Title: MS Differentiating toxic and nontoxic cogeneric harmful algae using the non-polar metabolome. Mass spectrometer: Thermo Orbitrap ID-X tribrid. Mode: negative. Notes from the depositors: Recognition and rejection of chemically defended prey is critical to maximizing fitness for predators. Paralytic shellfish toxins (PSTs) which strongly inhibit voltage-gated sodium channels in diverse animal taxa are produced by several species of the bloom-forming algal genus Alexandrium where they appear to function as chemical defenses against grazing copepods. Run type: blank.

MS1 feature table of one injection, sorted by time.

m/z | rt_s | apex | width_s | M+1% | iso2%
427.021 | 414 | 4.5e4 | 46 | - | -
435.007 | 415 | 9.4e4 | 50 | - | -
689.062 | 415 | 4.4e4 | 9 | - | -
497.005 | 416 | 4.3e4 | 15 | - | -
691.021 | 416 | 4.5e4 | 30 | - | -
1805.403 | 417 | 1.0e5 | 3 | 132 | -
320.998 | 417 | 8.7e4 | 47 | - | -
399.026 | 417 | 6.7e4 | 51 | - | -
288.992 | 417 | 6.6e4 | 98 | - | -
1723.413 | 417 | 6.5e4 | 3 | - | -
1710.414 | 417 | 6.4e4 | 3 | 100 | 84
1717.422 | 417 | 6.3e4 | 4 | - | -
673.030 | 417 | 5.7e4 | 21 | - | -
518.991 | 417 | 4.8e4 | 9 | - | -
339.006 | 417 | 4.5e4 | 13 | - | -
567.026 | 417 | 4.4e4 | 26 | - | -
1718.421 | 417 | 1.2e5 | 3 | 100 | 96
600.992 | 417 | 4.0e4 | 6 | - | -
811.058 | 418 | 5.1e4 | 116 | - | -
513.000 | 418 | 4.4e4 | 6 | - | -
699.027 | 418 | 4.1e4 | 10 | - | -
1751.427 | 419 | 8.6e4 | 3 | 148 | -
383.014 | 419 | 5.3e4 | 6 | - | -
713.023 | 419 | 4.8e4 | 13 | - | -
159.975 | 419 | 4.5e4 | 7 | - | -
572.997 | 419 | 4.1e4 | 8 | - | -
439.002 | 420 | 4.8e4 | 63 | - | -
521.006 | 420 | 4.2e4 | 9 | - | -
1793.439 | 421 | 1.1e5 | 3 | 84 | 88
1879.423 | 421 | 8.1e4 | 4 | 157 | -
331.002 | 421 | 6.3e4 | 11 | - | -
1792.438 | 421 | 6.1e4 | 3 | - | -
1784.435 | 421 | 5.5e4 | 3 | 132 | 85
281.002 | 421 | 4.3e4 | 4 | - | -
409.010 | 421 | 4.2e4 | 7 | - | -
1566.968 | 421 | 4.0e4 | 11 | - | -
401.005 | 421 | 6.5e4 | 5 | - | -
370.994 | 422 | 8.9e4 | 62 | - | -
354.999 | 422 | 4.1e4 | 34 | - | -
337.009 | 422 | 4.5e4 | 13 | - | -
665.620 | 423 | 6.7e4 | 3 | - | -
319.002 | 423 | 5.6e4 | 8 | - | -
252.991 | 423 | 4.2e4 | 4 | - | -
1825.445 | 423 | 5.9e4 | 3 | 175 | -
339.008 | 423 | 5.8e4 | 13 | - | -
403.021 | 423 | 5.0e4 | 17 | - | -
298.995 | 423 | 5.0e4 | 4 | - | -
272.997 | 423 | 4.8e4 | 4 | - | -
481.013 | 423 | 4.6e4 | 42 | - | -
797.042 | 423 | 4.4e4 | 14 | - | -
463.039 | 424 | 4.3e4 | 26 | - | -
585.017 | 424 | 4.2e4 | 3 | - | -
763.020 | 424 | 4.1e4 | 11 | - | -
1830.438 | 424 | 1.1e5 | 5 | 136 | -
641.060 | 424 | 4.8e4 | 17 | - | -
212.997 | 424 | 4.1e4 | 17 | - | -
1868.455 | 425 | 1.1e5 | 3 | 71 | 60
1954.438 | 425 | 9.1e4 | 3 | 149 | -
284.997 | 425 | 6.9e4 | 90 | - | -
669.017 | 425 | 6.4e4 | 26 | - | -
1866.459 | 425 | 6.2e4 | 2 | - | -
641.024 | 425 | 5.1e4 | 38 | - | -
319.001 | 425 | 5.0e4 | 5 | - | -
845.751 | 425 | 4.3e4 | 3 | - | -
665.024 | 425 | 4.1e4 | 4 | - | -
336.993 | 426 | 5.1e4 | 15 | - | -
427.021 | 426 | 5.1e4 | 17 | - | -
755.033 | 426 | 4.8e4 | 12 | - | -
565.047 | 426 | 7.8e4 | 63 | - | -
264.991 | 426 | 7.3e4 | 13 | - | -
333.018 | 426 | 6.2e4 | 31 | - | -
356.998 | 426 | 6.1e4 | 14 | - | -
401.005 | 426 | 6.1e4 | 3 | - | -
453.018 | 426 | 4.8e4 | 31 | - | -
296.997 | 426 | 4.7e4 | 8 | - | -
479.014 | 426 | 4.7e4 | 3 | - | -
709.031 | 426 | 4.6e4 | 14 | - | -
648.853 | 426 | 4.6e4 | 15 | - | -
354.983 | 426 | 4.4e4 | 8 | - | -
675.026 | 426 | 4.4e4 | 13 | - | -
591.027 | 426 | 4.2e4 | 11 | - | -
401.042 | 426 | 4.1e4 | 22 | - | -
713.043 | 426 | 4.1e4 | 6 | - | -
517.011 | 427 | 6.2e4 | 16 | - | -
394.976 | 427 | 5.6e4 | 4 | - | -
280.983 | 427 | 5.3e4 | 71 | - | -
287.013 | 427 | 5.3e4 | 13 | - | -
344.979 | 427 | 5.2e4 | 7 | - | -
319.038 | 427 | 5.0e4 | 6 | - | -
793.067 | 427 | 4.7e4 | 28 | - | -
465.055 | 427 | 4.7e4 | 4 | - | -
719.052 | 427 | 4.4e4 | 4 | - | -
529.068 | 427 | 4.2e4 | 4 | - | -
687.046 | 427 | 4.1e4 | 9 | - | -
617.024 | 427 | 4.0e4 | 22 | - | -
843.064 | 427 | 4.0e4 | 4 | - | -
712.578 | 427 | 1.1e5 | 4 | - | -
1899.466 | 427 | 9.6e4 | 3 | 181 | -
583.038 | 427 | 9.3e4 | 45 | - | -
368.999 | 427 | 8.5e4 | 19 | - | -
351.008 | 427 | 6.9e4 | 7 | - | -
593.042 | 427 | 6.2e4 | 18 | - | -
331.002 | 427 | 5.5e4 | 11 | - | -
593.082 | 427 | 4.8e4 | 7 | - | -
659.051 | 427 | 4.4e4 | 26 | - | -
188.998 | 427 | 4.4e4 | 27 | - | -
771.065 | 427 | 4.2e4 | 11 | - | -
689.025 | 427 | 4.1e4 | 7 | - | -
537.018 | 428 | 9.6e4 | 75 | - | -
408.991 | 428 | 8.5e4 | 44 | - | -
533.043 | 428 | 8.1e4 | 18 | - | -
302.987 | 428 | 7.3e4 | 14 | - | -
286.996 | 428 | 6.3e4 | 4 | - | -
581.022 | 428 | 6.1e4 | 45 | - | -
663.026 | 428 | 6.1e4 | 24 | - | -
322.993 | 428 | 5.8e4 | 22 | - | -
511.021 | 428 | 5.7e4 | 81 | - | -
312.973 | 428 | 5.6e4 | 4 | - | -
461.023 | 428 | 5.2e4 | 26 | - | -
347.013 | 428 | 5.0e4 | 16 | - | -
761.061 | 428 | 4.9e4 | 30 | - | -
307.002 | 428 | 4.8e4 | 18 | - | -
649.010 | 428 | 4.8e4 | 14 | - | -
240.991 | 428 | 4.6e4 | 39 | - | -
362.988 | 428 | 4.5e4 | 8 | - | -
809.042 | 428 | 4.4e4 | 30 | - | -
609.037 | 428 | 4.3e4 | 9 | - | -
623.033 | 428 | 4.2e4 | 22 | - | -
343.018 | 428 | 4.2e4 | 3 | - | -
281.006 | 428 | 4.2e4 | 6 | - | -
515.052 | 428 | 4.2e4 | 37 | - | -
747.008 | 428 | 4.1e4 | 8 | - | -
597.017 | 428 | 8.6e4 | 40 | - | -
338.988 | 428 | 7.8e4 | 61 | - | -
383.014 | 428 | 6.9e4 | 5 | - | -
280.986 | 428 | 6.3e4 | 51 | - | -
707.052 | 428 | 5.6e4 | 41 | - | -
395.015 | 428 | 5.6e4 | 35 | - | -
468.993 | 428 | 5.3e4 | 64 | - | -
426.982 | 428 | 4.9e4 | 7 | - | -
575.052 | 428 | 4.8e4 | 24 | - | -
458.989 | 428 | 4.4e4 | 37 | - | -
841.049 | 428 | 4.3e4 | 3 | - | -
279.006 | 428 | 4.2e4 | 12 | - | -
1941.476 | 429 | 6.0e4 | 3 | - | -
677.042 | 429 | 5.9e4 | 16 | - | -
527.016 | 429 | 5.5e4 | 14 | - | -
727.039 | 429 | 5.4e4 | 84 | - | -
380.999 | 429 | 5.2e4 | 20 | - | -
471.009 | 429 | 5.2e4 | 108 | - | -
673.030 | 429 | 5.1e4 | 22 | - | -
453.927 | 429 | 5.0e4 | 10 | - | -
715.581 | 429 | 4.6e4 | 3 | - | -
825.037 | 429 | 4.3e4 | 52 | - | -
341.145 | 429 | 4.1e4 | 21 | - | -
761.024 | 429 | 4.1e4 | 26 | - | -
480.993 | 429 | 4.0e4 | 26 | - | -
385.010 | 430 | 7.4e4 | 98 | - | -
421.011 | 430 | 5.7e4 | 37 | - | -
266.987 | 430 | 5.2e4 | 25 | - | -
527.052 | 430 | 4.7e4 | 7 | - | -
861.055 | 430 | 4.4e4 | 10 | - | -
735.046 | 430 | 4.1e4 | 10 | - | -
691.057 | 430 | 4.1e4 | 18 | - | -
269.002 | 430 | 7.0e4 | 13 | - | -
351.008 | 430 | 6.9e4 | 2 | - | -
312.992 | 430 | 6.7e4 | 17 | - | -
529.011 | 430 | 5.5e4 | 22 | - | -
583.002 | 430 | 5.4e4 | 48 | - | -
547.002 | 430 | 4.7e4 | 4 | - | -
327.007 | 430 | 4.6e4 | 26 | - | -
655.039 | 430 | 4.4e4 | 42 | - | -
403.001 | 431 | 7.5e4 | 35 | - | -
262.995 | 431 | 7.5e4 | 15 | - | -
220.984 | 431 | 7.4e4 | 103 | - | -
209.004 | 431 | 6.6e4 | 61 | - | -
216.990 | 431 | 6.6e4 | 54 | - | -
348.992 | 431 | 6.6e4 | 63 | - | -
336.993 | 431 | 6.0e4 | 26 | - | -
595.038 | 431 | 5.6e4 | 85 | - | -
1943.472 | 431 | 5.4e4 | 3 | 81 | -
388.985 | 431 | 5.3e4 | 28 | - | -
252.991 | 431 | 5.0e4 | 14 | - | -
579.007 | 431 | 4.8e4 | 21 | - | -
541.031 | 431 | 4.8e4 | 23 | - | -
773.061 | 431 | 4.3e4 | 7 | - | -
397.030 | 431 | 4.2e4 | 14 | - | -
321.017 | 431 | 4.1e4 | 10 | - | -
194.989 | 431 | 7.9e4 | 51 | - | -
1974.483 | 431 | 7.5e4 | 3 | 125 | -
383.014 | 431 | 6.5e4 | 4 | - | -
377.004 | 431 | 5.9e4 | 62 | - | -
659.034 | 431 | 4.8e4 | 23 | - | -
513.000 | 431 | 4.7e4 | 11 | - | -
745.030 | 431 | 4.5e4 | 48 | - | -
491.014 | 431 | 4.1e4 | 14 | - | -
705.037 | 431 | 4.1e4 | 6 | - | -
815.033 | 431 | 4.0e4 | 16 | - | -
415.001 | 432 | 8.1e4 | 25 | - | -
315.007 | 432 | 7.8e4 | 94 | - | -
